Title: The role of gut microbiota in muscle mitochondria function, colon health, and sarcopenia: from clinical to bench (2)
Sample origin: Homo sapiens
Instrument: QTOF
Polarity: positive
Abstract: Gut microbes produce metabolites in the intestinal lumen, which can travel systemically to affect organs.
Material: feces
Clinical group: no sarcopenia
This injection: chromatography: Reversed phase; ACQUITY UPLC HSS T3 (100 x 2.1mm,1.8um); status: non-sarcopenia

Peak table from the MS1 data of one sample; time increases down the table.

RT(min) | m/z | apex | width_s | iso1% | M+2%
4.00 | 177.948 | 3.1e2 | 12 | - | -
4.01 | 1062.621 | 8.6e2 | 3 | 43 | -
4.01 | 1067.577 | 5.1e2 | 2 | - | -
4.01 | 239.163 | 5.0e2 | 35 | - | -
4.01 | 431.166 | 4.9e2 | 2 | - | -
4.01 | 345.117 | 3.9e2 | 2 | - | -
4.01 | 309.176 | 3.4e2 | 2 | - | -
4.01 | 196.033 | 3.4e2 | 2 | - | -
4.01 | 323.147 | 2.5e2 | 4 | - | -
4.02 | 545.285 | 9.3e2 | 4 | 52 | -
4.02 | 202.050 | 8.6e2 | 4 | - | -
4.02 | 237.060 | 3.8e2 | 2 | - | -
4.02 | 824.482 | 1.3e3 | 3 | 34 | -
4.02 | 273.167 | 8.9e2 | 6 | - | -
4.02 | 421.259 | 6.3e2 | 2 | - | -
4.02 | 192.102 | 6.0e2 | 5 | - | -
4.02 | 297.168 | 5.8e2 | 28 | - | -
4.02 | 829.437 | 5.7e2 | 2 | - | -
4.02 | 113.060 | 5.6e2 | 47 | - | -
4.02 | 255.159 | 5.4e2 | 31 | - | -
4.02 | 423.737 | 4.2e2 | 2 | - | -
4.02 | 195.137 | 4.1e2 | 26 | - | -
4.02 | 310.164 | 3.3e2 | 2 | - | -
4.03 | 279.158 | 4.9e2 | 59 | - | -
4.03 | 288.180 | 4.3e2 | 2 | - | -
4.04 | 245.174 | 5.8e2 | 2 | - | -
4.04 | 267.158 | 5.4e2 | 16 | - | -
4.04 | 299.183 | 3.5e2 | 4 | - | -
4.06 | 567.299 | 1.3e3 | 4 | 45 | -
4.06 | 401.262 | 9.9e2 | 3 | 39 | -
4.06 | 572.807 | 7.2e2 | 4 | 51 | -
4.06 | 553.829 | 6.5e2 | 3 | 49 | -
4.06 | 556.307 | 4.0e2 | 2 | - | -
4.06 | 163.112 | 2.4e2 | 3 | - | -
4.07 | 403.740 | 9.7e2 | 3 | - | -
4.07 | 578.373 | 7.7e2 | 2 | - | -
4.07 | 789.442 | 7.3e2 | 2 | - | -
4.07 | 91.055 | 4.3e2 | 23 | - | -
4.07 | 575.284 | 3.7e2 | 4 | - | -
4.07 | 623.304 | 3.4e2 | 3 | - | -
4.07 | 77.039 | 3.0e2 | 5 | - | -
4.07 | 222.076 | 1.0e3 | 4 | - | -
4.07 | 291.113 | 7.3e2 | 2 | - | -
4.07 | 509.271 | 5.9e2 | 4 | - | -
4.07 | 176.071 | 5.2e2 | 3 | - | -
4.07 | 349.118 | 5.2e2 | 3 | - | -
4.07 | 134.060 | 4.7e2 | 2 | - | -
4.07 | 333.124 | 4.5e2 | 2 | - | -
4.07 | 307.109 | 4.0e2 | 3 | - | -
4.07 | 263.122 | 3.3e2 | 2 | - | -
4.07 | 89.060 | 3.0e2 | 2 | - | -
4.07 | 299.146 | 2.7e2 | 5 | - | -
4.08 | 206.081 | 8.4e2 | 3 | - | -
4.08 | 244.028 | 8.1e2 | 4 | - | -
4.08 | 275.118 | 4.8e2 | 3 | - | -
4.08 | 285.054 | 4.4e2 | 2 | - | -
4.08 | 309.167 | 4.1e2 | 3 | - | -
4.08 | 69.994 | 3.8e2 | 13 | - | -
4.08 | 367.186 | 3.6e2 | 3 | - | -
4.08 | 183.138 | 2.7e2 | 2 | - | -
4.09 | 868.507 | 7.4e2 | 2 | - | -
4.09 | 443.273 | 5.0e2 | 2 | - | -
4.09 | 124.076 | 3.7e2 | 10 | - | -
4.09 | 198.022 | 3.3e2 | 2 | - | -
4.09 | 309.130 | 2.5e2 | 4 | - | -
4.10 | 360.160 | 9.1e2 | 5 | - | -
4.10 | 281.175 | 5.7e2 | 39 | - | -
4.10 | 445.750 | 4.1e2 | 2 | - | -
4.10 | 193.122 | 3.2e2 | 7 | - | -
4.11 | 331.080 | 3.9e2 | 5 | - | -
4.12 | 589.311 | 1.5e3 | 3 | 50 | -
4.12 | 594.820 | 8.4e2 | 4 | 61 | -
4.12 | 575.842 | 4.9e2 | 3 | - | -
4.12 | 597.298 | 4.7e2 | 3 | - | -
4.12 | 109.101 | 5.7e2 | 4 | - | -
4.12 | 381.187 | 2.4e2 | 4 | - | -
4.13 | 425.753 | 8.1e2 | 3 | 41 | -
4.13 | 183.084 | 4.9e2 | 5 | - | -
4.13 | 833.467 | 4.8e2 | 2 | - | -
4.14 | 423.275 | 8.5e2 | 3 | 45 | -
4.14 | 375.129 | 7.4e2 | 5 | - | -
4.14 | 285.131 | 4.9e2 | 3 | - | -
4.14 | 305.150 | 3.3e2 | 2 | - | -
4.15 | 607.311 | 1.1e3 | 9 | 38 | -
4.15 | 136.075 | 6.6e2 | 4 | - | -
4.16 | 237.148 | 6.2e2 | 26 | - | -
4.16 | 622.399 | 5.9e2 | 2 | - | -
4.16 | 597.855 | 5.2e2 | 3 | - | -
4.16 | 102.969 | 4.0e2 | 7 | - | -
4.16 | 912.534 | 3.8e2 | 2 | - | -
4.16 | 214.987 | 3.7e2 | 6 | - | -
4.16 | 263.126 | 3.4e2 | 9 | - | -
4.16 | 600.335 | 3.1e2 | 2 | - | -
4.16 | 172.977 | 3.0e2 | 4 | - | -
4.17 | 616.834 | 1.2e3 | 4 | 58 | -
4.17 | 619.311 | 5.7e2 | 6 | - | -
4.17 | 467.763 | 3.7e2 | 2 | - | -
4.17 | 528.810 | 5.8e2 | 2 | - | -
4.17 | 398.149 | 4.9e2 | 2 | - | -
4.17 | 262.981 | 4.4e2 | 15 | - | -
4.17 | 197.154 | 2.8e2 | 5 | - | -
4.18 | 293.136 | 6.1e2 | 28 | - | -
4.18 | 526.333 | 5.7e2 | 2 | - | -
4.18 | 141.040 | 3.8e2 | 4 | - | -
4.18 | 313.162 | 3.8e2 | 2 | - | -
4.18 | 265.142 | 3.4e2 | 3 | - | -
4.18 | 159.992 | 2.9e2 | 5 | - | -
4.19 | 338.967 | 4.2e2 | 6 | - | -
4.19 | 269.137 | 3.4e2 | 5 | - | -
4.19 | 157.974 | 3.2e2 | 7 | - | -
4.20 | 256.964 | 1.2e3 | 28 | - | -
4.20 | 445.288 | 1.0e3 | 3 | - | -
4.20 | 447.766 | 9.1e2 | 3 | 45 | -
4.20 | 872.539 | 9.1e2 | 3 | - | -
4.20 | 277.141 | 3.3e2 | 9 | - | -
4.20 | 79.055 | 2.7e2 | 5 | - | -
4.21 | 266.115 | 8.1e2 | 3 | - | -
4.21 | 641.323 | 7.2e2 | 4 | 69 | -
4.21 | 267.121 | 5.9e2 | 4 | - | -
4.21 | 307.163 | 5.5e2 | 2 | - | -
4.21 | 137.097 | 2.6e2 | 5 | - | -
4.22 | 638.847 | 1.3e3 | 4 | 50 | -
4.22 | 168.102 | 5.7e2 | 6 | - | -
4.22 | 403.183 | 5.5e2 | 5 | - | -
4.22 | 253.179 | 3.9e2 | 2 | - | -
4.22 | 375.116 | 3.3e2 | 2 | - | -
4.22 | 319.157 | 3.2e2 | 9 | - | -
4.22 | 107.967 | 3.0e2 | 13 | - | -
4.23 | 548.345 | 6.3e2 | 2 | - | -
4.23 | 311.146 | 4.9e2 | 15 | - | -
4.23 | 309.178 | 4.7e2 | 2 | - | -
4.23 | 331.163 | 3.6e2 | 2 | - | -
4.23 | 355.172 | 3.3e2 | 5 | - | -
4.24 | 335.185 | 8.3e2 | 3 | - | -
4.25 | 317.175 | 9.8e2 | 2 | - | -
4.25 | 211.147 | 9.6e2 | 3 | - | -
4.25 | 663.336 | 5.9e2 | 5 | - | -
4.25 | 385.214 | 4.6e2 | 2 | - | -
4.25 | 279.121 | 3.9e2 | 17 | - | -
4.25 | 635.305 | 3.5e2 | 4 | - | -
4.25 | 641.882 | 3.3e2 | 2 | - | -
4.25 | 332.206 | 2.9e2 | 3 | - | -
4.26 | 655.350 | 1.4e3 | 4 | 67 | -
4.26 | 299.164 | 1.1e3 | 3 | - | -
4.26 | 467.301 | 9.7e2 | 2 | 54 | -
4.26 | 660.860 | 9.0e2 | 4 | 79 | -
4.26 | 525.241 | 8.0e2 | 2 | - | -
4.26 | 469.779 | 7.3e2 | 2 | 63 | -
4.26 | 293.185 | 2.4e2 | 2 | - | -
4.27 | 353.170 | 9.8e2 | 3 | - | -
4.27 | 916.565 | 7.4e2 | 2 | - | -
4.27 | 591.315 | 4.1e2 | 3 | - | -
4.27 | 395.197 | 4.0e2 | 10 | - | -
4.27 | 175.028 | 3.4e2 | 14 | - | -
4.27 | 198.112 | 1.6e3 | 3 | - | -
4.27 | 334.165 | 7.6e2 | 2 | - | -
4.27 | 141.023 | 5.5e2 | 2 | - | -
4.28 | 570.359 | 8.9e2 | 3 | 54 | -
4.28 | 572.836 | 8.2e2 | 2 | 53 | -
4.28 | 331.080 | 5.9e2 | 5 | - | -
4.28 | 319.163 | 4.8e2 | 10 | - | -
4.28 | 367.208 | 2.5e2 | 4 | - | -
4.29 | 383.215 | 4.5e2 | 3 | - | -
4.29 | 373.172 | 4.2e2 | 2 | - | -
4.30 | 677.363 | 1.6e3 | 4 | 61 | -
4.30 | 682.872 | 1.0e3 | 4 | 64 | -
4.30 | 685.349 | 5.3e2 | 3 | 63 | -
4.30 | 102.969 | 3.0e2 | 9 | - | -
4.30 | 72.938 | 2.5e2 | 4 | - | -
4.31 | 337.165 | 4.1e2 | 9 | - | -
4.32 | 489.314 | 1.1e3 | 3 | - | -
4.32 | 336.166 | 7.2e2 | 2 | - | -
4.32 | 960.591 | 4.4e2 | 2 | - | -
4.32 | 491.792 | 9.1e2 | 2 | 47 | -
4.33 | 592.372 | 1.1e3 | 3 | 68 | -
4.33 | 594.849 | 9.3e2 | 3 | 58 | -
4.33 | 349.237 | 4.8e2 | 2 | - | -
4.33 | 748.910 | 4.1e2 | 2 | - | -
4.34 | 699.376 | 1.4e3 | 3 | 66 | -
4.34 | 101.096 | 8.8e2 | 7 | - | -
4.34 | 704.885 | 8.5e2 | 4 | 81 | -
4.34 | 405.245 | 4.9e2 | 8 | - | -
4.35 | 201.087 | 6.3e2 | 7 | - | -
4.35 | 55.054 | 5.2e2 | 10 | - | -
4.35 | 343.104 | 4.3e2 | 6 | - | -
4.35 | 283.083 | 3.0e2 | 5 | - | -
4.36 | 264.075 | 6.2e2 | 6 | - | -
4.36 | 262.104 | 4.1e2 | 6 | - | -
4.36 | 305.150 | 3.3e2 | 2 | - | -
4.36 | 69.994 | 2.4e2 | 3 | - | -
4.37 | 511.328 | 1.0e3 | 3 | 47 | -
4.37 | 245.123 | 3.7e2 | 5 | - | -
4.37 | 614.384 | 1.1e3 | 3 | 49 | -
4.37 | 721.389 | 9.8e2 | 3 | 64 | -
4.37 | 616.862 | 7.9e2 | 3 | 63 | -
4.37 | 83.086 | 5.4e2 | 10 | - | -
4.37 | 729.376 | 3.0e2 | 5 | - | -
4.38 | 513.805 | 8.0e2 | 2 | - | -
4.38 | 726.899 | 6.2e2 | 4 | 93 | -
4.38 | 339.189 | 6.2e2 | 4 | - | -
4.38 | 332.206 | 3.4e2 | 4 | - | -
4.39 | 164.070 | 9.6e2 | 3 | - | -
4.39 | 57.071 | 5.4e2 | 9 | - | -
4.39 | 267.121 | 4.1e2 | 3 | - | -
4.39 | 375.128 | 3.8e2 | 2 | - | -
4.40 | 187.120 | 4.3e2 | 5 | - | -
4.40 | 383.204 | 2.6e2 | 3 | - | -
4.41 | 743.403 | 8.2e2 | 4 | 60 | -
4.41 | 408.273 | 5.6e2 | 5 | - | -
4.41 | 470.263 | 4.7e2 | 3 | - | -
4.42 | 636.398 | 1.3e3 | 3 | 59 | -
4.42 | 638.875 | 1.0e3 | 2 | 62 | -
4.42 | 269.137 | 5.5e2 | 2 | - | -
4.42 | 749.414 | 3.6e2 | 3 | - | -
4.42 | 533.340 | 1.1e3 | 3 | 64 | -
4.42 | 535.819 | 8.2e2 | 3 | 64 | -
4.42 | 431.167 | 5.5e2 | 2 | - | -
4.42 | 302.986 | 4.5e2 | 2 | - | -
4.42 | 241.144 | 3.2e2 | 3 | - | -
4.43 | 502.299 | 5.7e2 | 2 | - | -
4.43 | 278.211 | 5.5e2 | 2 | - | -
4.43 | 321.168 | 2.7e2 | 4 | - | -
4.44 | 182.082 | 1.6e3 | 3 | - | -
4.44 | 361.173 | 1.4e3 | 2 | - | -
4.44 | 361.091 | 1.0e3 | 4 | - | -
4.44 | 87.044 | 4.5e2 | 19 | - | -
4.44 | 363.177 | 2.7e2 | 9 | - | -
4.45 | 765.414 | 4.3e2 | 8 | 100 | -
4.45 | 770.924 | 3.9e2 | 2 | - | -
4.45 | 309.167 | 2.8e2 | 3 | - | -
4.46 | 658.410 | 1.2e3 | 3 | 77 | -
4.46 | 660.888 | 8.8e2 | 2 | 86 | -
4.46 | 557.831 | 1.0e3 | 3 | 46 | -
4.46 | 355.185 | 8.9e2 | 3 | - | -
4.46 | 193.973 | 2.6e2 | 3 | - | -
4.47 | 555.353 | 1.3e3 | 3 | 52 | -
4.47 | 787.428 | 3.6e2 | 4 | - | -
4.48 | 495.280 | 6.0e2 | 2 | - | -
4.48 | 472.293 | 5.8e2 | 2 | - | -
4.48 | 446.257 | 4.0e2 | 3 | - | -
4.48 | 133.085 | 3.9e2 | 2 | - | -
4.48 | 258.128 | 3.7e2 | 2 | - | -
4.49 | 220.127 | 1.5e3 | 3 | - | -
4.49 | 275.109 | 1.3e3 | 3 | - | -
4.49 | 782.473 | 1.3e3 | 8 | 76 | -
4.49 | 784.950 | 1.2e3 | 4 | 67 | -
4.49 | 163.093 | 8.4e2 | 3 | - | -
4.49 | 162.087 | 6.7e2 | 3 | - | -
4.49 | 135.098 | 5.1e2 | 3 | - | -
4.49 | 827.000 | 3.7e2 | 2 | - | -
4.50 | 680.423 | 1.2e3 | 3 | 67 | -
4.50 | 682.902 | 9.5e2 | 3 | 65 | -
4.50 | 304.120 | 6.6e2 | 4 | - | -
4.50 | 306.264 | 5.4e2 | 3 | - | -
4.50 | 134.091 | 4.2e2 | 2 | - | -
4.51 | 265.141 | 8.7e2 | 3 | - | -
4.51 | 282.138 | 8.0e2 | 4 | - | -
4.51 | 226.107 | 4.8e2 | 7 | - | -
4.51 | 175.028 | 3.0e2 | 5 | - | -
4.51 | 577.366 | 1.2e3 | 3 | 67 | -
4.51 | 804.486 | 9.7e2 | 4 | 66 | -
4.51 | 225.148 | 9.7e2 | 3 | - | -
4.51 | 579.844 | 9.5e2 | 3 | 63 | -
4.51 | 337.162 | 4.7e2 | 14 | - | -
4.51 | 848.509 | 3.5e2 | 2 | - | -
4.51 | 319.158 | 2.7e2 | 6 | - | -
4.52 | 373.173 | 8.6e2 | 9 | - | -
4.52 | 333.181 | 8.3e2 | 8 | - | -
4.52 | 806.963 | 8.0e2 | 4 | 68 | -
4.52 | 323.184 | 5.5e2 | 10 | - | -
4.52 | 214.108 | 5.2e2 | 5 | - | -
4.52 | 99.980 | 4.4e2 | 66 | - | -
4.52 | 99.044 | 4.0e2 | 5 | - | -
4.52 | 383.203 | 4.0e2 | 4 | - | -
4.52 | 81.070 | 3.9e2 | 10 | - | -
4.52 | 355.169 | 3.6e2 | 5 | - | -
4.52 | 95.049 | 3.1e2 | 5 | - | -
4.53 | 702.436 | 9.8e2 | 3 | 61 | -
4.53 | 704.914 | 7.5e2 | 3 | 64 | -
4.53 | 343.162 | 7.3e2 | 3 | - | -
4.53 | 321.179 | 6.9e2 | 2 | - | -
4.53 | 196.096 | 6.3e2 | 5 | - | -
4.53 | 420.274 | 4.5e2 | 3 | - | -
4.53 | 332.206 | 3.9e2 | 10 | - | -
4.53 | 267.158 | 3.4e2 | 10 | - | -
4.54 | 491.259 | 5.7e2 | 2 | - | -
4.54 | 281.174 | 4.5e2 | 15 | - | -
4.54 | 227.127 | 4.2e2 | 12 | - | -
4.54 | 197.117 | 3.1e2 | 4 | - | -
4.54 | 102.969 | 3.0e2 | 5 | - | -
4.55 | 826.498 | 5.1e2 | 7 | 86 | -
4.55 | 262.981 | 4.0e2 | 8 | - | -
4.55 | 113.060 | 3.4e2 | 5 | - | -
4.55 | 197.153 | 2.9e2 | 4 | - | -
4.56 | 599.379 | 1.1e3 | 2 | 63 | -
4.56 | 601.857 | 8.6e2 | 2 | 75 | -
4.56 | 367.209 | 7.7e2 | 6 | - | -
4.56 | 418.212 | 6.5e2 | 4 | - | -
4.56 | 211.133 | 5.6e2 | 16 | - | -
4.56 | 297.133 | 5.3e2 | 3 | - | -
4.56 | 339.179 | 4.7e2 | 11 | - | -
4.56 | 610.331 | 4.5e2 | 5 | - | -
4.56 | 213.148 | 4.1e2 | 9 | - | -
4.56 | 267.120 | 3.3e2 | 3 | - | -
4.56 | 338.967 | 3.2e2 | 6 | - | -
4.56 | 279.122 | 1.2e3 | 3 | - | -
4.56 | 726.927 | 6.3e2 | 2 | - | -
4.56 | 314.159 | 5.5e2 | 2 | - | -
4.56 | 828.976 | 4.2e2 | 8 | 103 | -
4.56 | 241.143 | 3.8e2 | 8 | - | -
4.56 | 296.125 | 3.5e2 | 2 | - | -
4.56 | 307.153 | 2.8e2 | 5 | - | -
4.57 | 724.449 | 8.5e2 | 2 | 63 | -
4.57 | 349.176 | 8.4e2 | 4 | - | -
4.57 | 235.132 | 7.1e2 | 12 | - | -
4.57 | 277.141 | 3.5e2 | 16 | - | -
4.57 | 325.199 | 3.5e2 | 9 | - | -
4.57 | 365.194 | 3.5e2 | 8 | - | -
4.57 | 239.126 | 3.3e2 | 8 | - | -
4.58 | 639.301 | 1.2e3 | 8 | 39 | -
4.58 | 371.158 | 7.6e2 | 5 | - | -
4.58 | 319.115 | 4.5e2 | 2 | - | -
4.58 | 127.075 | 3.9e2 | 3 | - | -
4.59 | 305.185 | 2.9e2 | 2 | - | -
4.60 | 224.092 | 1.2e3 | 5 | - | -
4.60 | 621.392 | 9.2e2 | 2 | 66 | -
4.60 | 623.870 | 6.8e2 | 2 | - | -
4.60 | 748.940 | 3.3e2 | 2 | - | -
4.61 | 301.154 | 1.3e3 | 3 | - | -
4.61 | 235.027 | 8.4e2 | 3 | - | -
4.61 | 175.007 | 7.7e2 | 3 | - | -
4.61 | 257.010 | 6.8e2 | 4 | - | -
4.61 | 667.331 | 5.6e2 | 2 | - | -
4.61 | 148.076 | 5.2e2 | 2 | - | -
4.61 | 746.462 | 5.1e2 | 2 | 77 | -
4.61 | 333.041 | 4.5e2 | 2 | - | -
4.61 | 155.975 | 4.3e2 | 5 | - | -
4.61 | 194.081 | 1.5e3 | 3 | - | -
4.61 | 303.170 | 1.1e3 | 3 | - | -
4.61 | 166.087 | 1.1e3 | 3 | - | -
4.61 | 216.033 | 1.1e3 | 3 | - | -
4.61 | 689.314 | 1.0e3 | 2 | - | -
4.61 | 675.276 | 8.0e2 | 2 | - | -
4.61 | 224.186 | 5.8e2 | 5 | - | -
4.61 | 621.326 | 4.7e2 | 2 | - | -
4.61 | 343.161 | 4.6e2 | 3 | - | -
4.61 | 363.129 | 3.9e2 | 2 | - | -
4.62 | 151.096 | 9.3e2 | 4 | - | -
4.62 | 245.115 | 4.2e2 | 4 | - | -
4.63 | 645.324 | 1.2e3 | 3 | 31 | -
4.63 | 768.475 | 5.0e2 | 2 | - | -
4.63 | 133.086 | 4.1e2 | 4 | - | -
4.63 | 94.041 | 4.1e2 | 38 | - | -
4.64 | 643.406 | 1.2e3 | 2 | 57 | -
4.64 | 645.883 | 9.3e2 | 2 | 47 | -
4.64 | 641.315 | 4.2e2 | 6 | - | -
4.64 | 255.159 | 3.9e2 | 10 | - | -
4.64 | 309.167 | 3.6e2 | 7 | - | -
4.64 | 130.159 | 3.3e2 | 5 | - | -
4.64 | 225.148 | 3.0e2 | 3 | - | -
4.65 | 369.224 | 8.0e2 | 3 | - | -
4.65 | 388.175 | 6.4e2 | 3 | - | -
4.65 | 196.134 | 3.5e2 | 3 | - | -
4.66 | 200.128 | 6.3e2 | 2 | - | -
4.66 | 349.198 | 4.1e2 | 17 | - | -
4.66 | 261.102 | 3.6e2 | 5 | - | -
4.66 | 99.044 | 3.5e2 | 3 | - | -
4.66 | 491.260 | 1.1e3 | 2 | - | -
4.66 | 251.163 | 3.6e2 | 3 | - | -
4.66 | 338.968 | 3.1e2 | 2 | - | -
4.67 | 665.418 | 9.4e2 | 2 | 75 | -
4.67 | 667.897 | 8.2e2 | 2 | 52 | -
4.67 | 262.981 | 3.7e2 | 5 | - | -
4.69 | 183.078 | 1.4e3 | 3 | - | -
4.69 | 205.060 | 9.2e2 | 3 | - | -
4.69 | 155.047 | 5.9e2 | 2 | - | -
4.71 | 631.281 | 1.3e3 | 4 | - | -
4.71 | 687.431 | 6.0e2 | 2 | 77 | -
4.71 | 629.266 | 1.3e3 | 5 | 36 | -
4.72 | 315.136 | 5.4e2 | 8 | - | -
4.73 | 267.120 | 5.3e2 | 2 | - | -
4.74 | 194.081 | 4.3e2 | 2 | - | -
4.74 | 357.140 | 3.7e2 | 2 | - | -
4.75 | 659.302 | 8.6e2 | 2 | - | -
4.75 | 357.116 | 6.3e2 | 3 | - | -
4.75 | 911.488 | 6.0e2 | 2 | - | -
4.75 | 303.134 | 5.2e2 | 6 | - | -
4.75 | 711.922 | 5.0e2 | 2 | - | -
4.75 | 301.154 | 3.5e2 | 2 | - | -
4.76 | 709.445 | 6.4e2 | 3 | 77 | -
4.78 | 731.458 | 8.8e2 | 2 | 79 | -
4.78 | 733.935 | 5.6e2 | 2 | 78 | -
4.80 | 353.206 | 4.3e2 | 2 | - | -
4.81 | 343.163 | 1.4e3 | 4 | - | -
4.81 | 753.470 | 8.7e2 | 3 | 71 | -
4.81 | 755.948 | 7.0e2 | 3 | 77 | -
4.84 | 775.483 | 9.1e2 | 3 | 93 | -
4.84 | 777.960 | 7.1e2 | 3 | 62 | -
4.84 | 645.323 | 5.2e2 | 5 | - | -
4.84 | 589.300 | 3.0e2 | 4 | - | -
